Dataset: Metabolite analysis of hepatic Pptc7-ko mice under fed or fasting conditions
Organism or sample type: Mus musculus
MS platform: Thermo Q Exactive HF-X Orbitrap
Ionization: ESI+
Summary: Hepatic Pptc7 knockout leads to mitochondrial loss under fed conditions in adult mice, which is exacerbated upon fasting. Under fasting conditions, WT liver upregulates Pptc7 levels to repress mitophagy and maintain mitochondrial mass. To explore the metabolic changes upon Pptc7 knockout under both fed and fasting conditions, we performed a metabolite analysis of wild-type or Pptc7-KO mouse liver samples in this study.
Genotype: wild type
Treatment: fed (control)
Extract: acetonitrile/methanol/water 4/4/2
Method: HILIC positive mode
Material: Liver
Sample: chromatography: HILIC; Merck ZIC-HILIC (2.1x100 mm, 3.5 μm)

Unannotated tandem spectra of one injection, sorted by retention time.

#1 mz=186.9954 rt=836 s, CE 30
88.0221	2
104.9928	100

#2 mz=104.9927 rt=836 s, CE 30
54.9320	43
55.9378	45
60.0815	100
61.0849	72
76.9242	38

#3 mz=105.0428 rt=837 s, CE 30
60.0815	55
61.0848	100
96.0776	34

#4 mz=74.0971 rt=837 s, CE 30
56.0503	29
57.0343	14
70.0658	1
74.0971	100

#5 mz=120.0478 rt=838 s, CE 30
78.0012	2
92.0501	1
93.0706	1
96.0117	30
96.9956	4
100.0218	2
102.0374	4
102.0919	1
110.0607	1
120.0479	100

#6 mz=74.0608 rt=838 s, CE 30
56.0503	100
57.0343	48
70.0658	5
74.0608	81

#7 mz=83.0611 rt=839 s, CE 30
54.0346	1
55.0299	1
55.0551	1
56.0502	6
83.0611	100

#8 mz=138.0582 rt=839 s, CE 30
78.9852	8
85.8869	1
96.0118	8
96.9957	31
110.0714	1
119.0589	1
120.0115	11
120.0479	100
121.1015	4
138.0547	9

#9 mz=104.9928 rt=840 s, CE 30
60.0815	100
61.0848	81
85.0831	48

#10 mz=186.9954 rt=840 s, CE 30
88.0222	2
104.9928	100

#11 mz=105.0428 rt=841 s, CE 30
60.0815	83
61.0848	100
69.0617	45

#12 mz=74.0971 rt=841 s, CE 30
56.0502	28
57.0342	14
70.0657	1
74.0971	100

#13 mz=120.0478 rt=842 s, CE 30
78.0011	2
78.9853	1
92.0500	1
96.0117	30
96.9956	4
100.0219	2
102.0374	5
102.0918	1
110.0604	1
120.0478	100

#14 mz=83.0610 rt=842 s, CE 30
54.0346	1
55.0299	1
55.0549	1
56.0502	6
83.0610	100

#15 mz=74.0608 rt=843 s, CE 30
56.0502	100
57.0342	49
70.0659	5
74.0607	87

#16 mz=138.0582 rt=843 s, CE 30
74.1001	1
78.0010	2
78.9852	8
94.0656	1
96.0118	8
96.9957	32
120.0114	10
120.0478	100
121.1014	4
138.0544	12

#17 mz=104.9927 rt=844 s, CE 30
60.0815	100
61.0849	96
79.0549	80

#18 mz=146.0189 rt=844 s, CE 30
57.0344	33
68.9549	25
86.0607	100
87.0446	82
110.0601	38
115.9080	31
126.9081	29

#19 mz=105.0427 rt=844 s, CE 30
61.0848	100
69.9300	44
78.9546	43

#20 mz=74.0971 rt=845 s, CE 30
56.0502	31
57.0342	16
70.0658	1
74.0971	100

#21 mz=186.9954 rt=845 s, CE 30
88.0222	2
104.9928	100

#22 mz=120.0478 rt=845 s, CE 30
78.0011	2
78.9851	1
92.0501	1
96.0117	31
96.9957	3
100.0217	2
102.0373	4
102.0917	1
110.0602	1
120.0478	100

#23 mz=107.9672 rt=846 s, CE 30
57.8103	1
68.4582	1
77.5102	2
81.0454	100
92.7568	2
97.4165	2
102.8260	1

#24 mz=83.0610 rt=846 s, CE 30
54.0346	1
55.0298	1
55.0549	1
56.0502	6
83.0610	100

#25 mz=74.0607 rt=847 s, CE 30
56.0502	100
57.0342	48
70.0659	5
74.0607	85

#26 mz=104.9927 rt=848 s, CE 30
52.0430	42
59.0692	48
60.0816	58
61.0848	100
64.0142	52

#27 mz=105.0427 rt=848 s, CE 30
60.0815	100
61.0848	55
63.9910	29
93.8711	32

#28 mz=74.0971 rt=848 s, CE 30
56.0503	28
57.0343	14
57.0706	1
70.0659	2
74.0971	100

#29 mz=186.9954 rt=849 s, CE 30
88.0222	1
104.9928	100

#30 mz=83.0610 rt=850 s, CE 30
54.0346	1
55.0298	1
55.0549	1
56.0502	5
83.0610	100

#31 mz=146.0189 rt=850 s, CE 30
84.0451	30
86.0605	63
87.0446	100
101.0032	36
104.0714	35
144.0583	26

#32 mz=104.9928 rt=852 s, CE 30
53.9618	42
60.0815	48
61.0849	100
85.8742	42

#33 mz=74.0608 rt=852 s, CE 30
56.0502	100
57.0343	44
57.0706	2
59.0737	2
70.0658	4
74.0607	82

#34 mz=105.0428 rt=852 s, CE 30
60.0815	86
61.0848	100
69.0965	78
76.9355	94
79.1091	83
85.8826	76

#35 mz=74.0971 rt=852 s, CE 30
56.0503	27
57.0343	13
70.0659	1
74.0972	100

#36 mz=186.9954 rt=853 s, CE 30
88.0221	1
89.0425	5
104.9927	100
125.0000	8

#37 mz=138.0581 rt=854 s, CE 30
78.9852	6
96.0116	8
96.9957	33
100.1274	1
111.0112	1
115.0058	3
120.0114	13
120.0478	100
121.1013	3
138.0544	9

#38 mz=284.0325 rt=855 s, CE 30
86.0971	18
224.9593	100
265.9858	2
284.0327	6

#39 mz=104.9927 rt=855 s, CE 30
50.0009	49
60.0814	85
61.0848	100
99.1380	43

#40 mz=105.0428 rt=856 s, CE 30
60.0815	53
61.0848	100
81.9541	36

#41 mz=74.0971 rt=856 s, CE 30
56.0502	26
57.0343	14
70.0658	1
74.0971	100

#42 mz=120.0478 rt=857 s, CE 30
58.0658	2
59.0737	2
60.0815	2
78.0012	3
96.0117	31
96.9957	4
100.0217	2
102.0375	4
102.0919	71
120.0479	100

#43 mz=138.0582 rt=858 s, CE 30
67.0576	1
78.9852	8
96.0116	8
96.1285	1
96.9957	36
120.0115	11
120.0479	100
121.1014	3
138.0546	12

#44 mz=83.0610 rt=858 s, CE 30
56.0502	5
83.0610	100

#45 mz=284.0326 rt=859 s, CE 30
86.0970	19
224.9592	100
265.9857	2
284.0326	6

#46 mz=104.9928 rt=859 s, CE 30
59.0692	59
60.0815	77
61.0848	100
83.9760	46

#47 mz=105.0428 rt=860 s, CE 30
60.0815	43
61.0848	100
79.0549	31
85.8829	36

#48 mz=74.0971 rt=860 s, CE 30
56.0502	27
57.0342	14
70.0658	1
74.0971	100

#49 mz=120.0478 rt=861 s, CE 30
58.0659	2
59.0737	2
78.0011	2
78.9853	1
96.0117	29
96.9956	3
100.0218	1
102.0374	4
102.0918	62
120.0479	100

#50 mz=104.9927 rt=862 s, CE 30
60.0816	65
61.0848	100
67.9518	36
73.0097	33

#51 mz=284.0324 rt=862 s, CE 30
86.0970	19
224.9592	100
265.9854	3
284.0322	6

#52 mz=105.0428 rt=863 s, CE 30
59.9335	45
60.0815	73
61.0848	100
92.0500	48
94.8946	47

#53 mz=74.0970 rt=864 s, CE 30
56.0502	28
57.0342	14
70.0658	1
74.0971	100

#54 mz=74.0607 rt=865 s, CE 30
56.0502	100
57.0342	50
70.0658	6
74.0607	94

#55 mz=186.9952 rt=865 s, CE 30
88.0221	2
104.9927	100

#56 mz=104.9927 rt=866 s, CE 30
60.0815	72
61.0849	100
64.0606	60
86.9656	59

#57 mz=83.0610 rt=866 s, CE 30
55.0298	1
55.0550	1
56.0502	6
83.0610	100

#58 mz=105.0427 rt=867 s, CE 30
61.0848	100
79.9768	61
86.1153	61
100.9276	57

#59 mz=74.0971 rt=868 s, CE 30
56.0502	28
57.0342	14
57.0707	1
70.0658	1
74.0971	100

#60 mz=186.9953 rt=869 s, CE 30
88.0219	1
104.9927	100

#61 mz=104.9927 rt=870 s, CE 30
61.0848	100
95.1232	42

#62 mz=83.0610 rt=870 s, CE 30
55.0298	1
55.0550	1
56.0502	6
83.0610	100

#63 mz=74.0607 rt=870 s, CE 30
56.0502	100
57.0342	53
70.0658	3
74.0607	83

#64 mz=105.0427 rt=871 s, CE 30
61.0848	100
67.4015	52
77.6448	50

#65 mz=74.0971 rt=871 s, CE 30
56.0502	26
57.0342	15
70.0658	1
74.0971	100

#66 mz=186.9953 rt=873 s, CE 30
88.0222	2
104.9927	100

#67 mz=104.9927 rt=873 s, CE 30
60.0816	74
61.0848	100
85.8902	54
85.8943	56

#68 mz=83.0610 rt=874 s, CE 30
54.0345	1
55.0298	1
55.0549	1
56.0502	6
83.0610	100

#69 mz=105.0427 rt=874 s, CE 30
60.0815	84
61.0848	100
68.0991	75

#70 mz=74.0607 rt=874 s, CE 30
56.0502	100
57.0342	56
70.0658	4
74.0607	81

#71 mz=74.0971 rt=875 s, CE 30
56.0503	26
57.0343	15
70.0658	1
74.0972	100

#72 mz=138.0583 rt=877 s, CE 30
78.9852	7
96.0117	10
96.9957	34
110.0604	1
110.0715	1
115.0061	2
120.0114	9
120.0479	100
121.1014	4
138.0546	8

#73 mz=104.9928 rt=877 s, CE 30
60.0815	36
61.0849	100
81.9485	37

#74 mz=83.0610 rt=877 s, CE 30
55.0298	1
55.0550	1
56.0502	6
83.0610	100

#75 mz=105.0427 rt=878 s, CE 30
60.0815	100
61.0849	93
79.0550	63

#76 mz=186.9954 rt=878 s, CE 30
104.9928	100

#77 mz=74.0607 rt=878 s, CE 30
56.0502	100
57.0342	51
70.0658	5
74.0607	88

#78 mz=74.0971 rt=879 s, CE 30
56.0502	29
57.0342	14
57.0706	1
70.0658	1
74.0971	100

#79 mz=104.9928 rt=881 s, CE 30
60.0814	99
61.0847	100
62.9119	70
76.9630	72
102.0291	74

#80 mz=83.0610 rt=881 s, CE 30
55.0298	1
56.0502	5
83.0610	100

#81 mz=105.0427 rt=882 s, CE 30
61.0849	100
78.9065	58
79.0548	58
82.0747	59
93.0895	55

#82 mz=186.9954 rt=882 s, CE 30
104.9928	100

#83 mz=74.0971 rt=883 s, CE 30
56.0503	28
57.0343	13
70.0659	1
74.0972	100

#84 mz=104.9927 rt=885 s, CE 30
60.0814	50
61.0849	100
99.9388	39
103.0550	49

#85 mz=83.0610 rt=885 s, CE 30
55.0298	1
55.0550	1
56.0503	6
83.0611	100

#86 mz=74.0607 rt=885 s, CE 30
56.0502	100
57.0342	53
70.0658	4
74.0607	88

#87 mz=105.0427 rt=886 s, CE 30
58.9752	70
60.0814	100
61.0847	90
77.0388	79

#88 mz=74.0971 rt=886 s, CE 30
56.0502	26
57.0342	13
57.0706	1
70.0659	1
74.0971	100

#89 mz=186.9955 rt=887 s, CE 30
88.0222	1
104.9928	100

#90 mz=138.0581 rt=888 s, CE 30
52.0737	1
63.8951	1
78.9852	8
96.0117	7
96.9957	35
120.0116	8
120.0479	100
121.1013	4
121.1087	1
138.0546	9

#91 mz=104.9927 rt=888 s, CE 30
61.0849	100
61.4687	51
62.7580	57
63.8111	52
65.2348	54
73.2286	46
75.2482	52
90.5139	49

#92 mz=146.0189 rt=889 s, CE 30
57.0343	50
62.0145	30
73.0987	30
85.8856	29
86.0607	69
86.0968	29
87.0447	100
97.0688	27

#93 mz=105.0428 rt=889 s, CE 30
60.0816	100
79.0393	56

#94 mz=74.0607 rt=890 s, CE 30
56.0502	100
57.0342	55
70.0658	3
74.0607	87

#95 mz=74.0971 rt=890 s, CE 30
56.0503	26
57.0343	12
70.0658	1
74.0971	100

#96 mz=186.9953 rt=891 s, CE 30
88.0221	1
104.9927	100
146.0190	1

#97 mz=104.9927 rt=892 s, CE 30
60.0815	51
61.0848	100
73.0481	48
83.8809	42
103.0544	48

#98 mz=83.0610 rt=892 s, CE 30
55.0299	1
55.0550	1
56.0502	5
83.0610	100

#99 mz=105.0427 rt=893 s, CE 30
61.0849	100
74.9387	91
76.0081	96
84.1020	90
92.0467	91

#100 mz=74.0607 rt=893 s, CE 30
56.0503	100
57.0343	52
70.0658	5
74.0608	81

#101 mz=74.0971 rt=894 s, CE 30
56.0503	28
57.0343	15
57.0706	1
70.0658	1
74.0971	100

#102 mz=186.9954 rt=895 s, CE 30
104.9928	100
146.0193	1

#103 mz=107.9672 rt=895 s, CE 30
60.0281	2
64.0610	2
80.0501	4
81.0454	100

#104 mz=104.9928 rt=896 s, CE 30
60.9463	97
61.0849	100

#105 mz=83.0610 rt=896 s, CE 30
55.0299	1
56.0503	6
83.0611	100

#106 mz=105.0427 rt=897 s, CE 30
61.0848	100
79.0550	76
83.9004	75

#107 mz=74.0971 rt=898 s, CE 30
56.0503	25
57.0343	13
57.0455	2
70.0658	1
74.0972	100

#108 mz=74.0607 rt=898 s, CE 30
56.0502	100
57.0342	52
70.0657	4
74.0607	92

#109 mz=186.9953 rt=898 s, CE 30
88.0222	1
104.9928	100

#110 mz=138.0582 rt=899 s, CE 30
56.9487	1
78.9853	10
96.0117	8
96.9957	34
113.8568	1
120.0115	10
120.0478	100
121.1014	3
138.0546	9

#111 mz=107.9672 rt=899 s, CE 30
53.4842	3
53.7428	2
62.8613	2
72.6987	2
74.1752	2
80.5541	3
81.0454	100

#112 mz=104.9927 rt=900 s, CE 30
59.0693	100
60.0815	78
61.0849	100

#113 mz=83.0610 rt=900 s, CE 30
55.0299	1
55.0550	1
56.0502	6
81.0168	1
83.0610	100

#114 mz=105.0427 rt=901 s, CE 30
61.0849	100
61.9916	72
79.0550	74
85.9382	67

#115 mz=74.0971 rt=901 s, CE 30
56.0503	25
57.0343	12
70.0659	1
74.0972	100

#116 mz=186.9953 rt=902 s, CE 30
104.9927	100

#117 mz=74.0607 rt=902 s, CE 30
56.0502	100
57.0342	50
70.0657	6
74.0607	85

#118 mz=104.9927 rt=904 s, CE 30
60.0814	60
61.0848	100
64.0272	47
103.0542	54
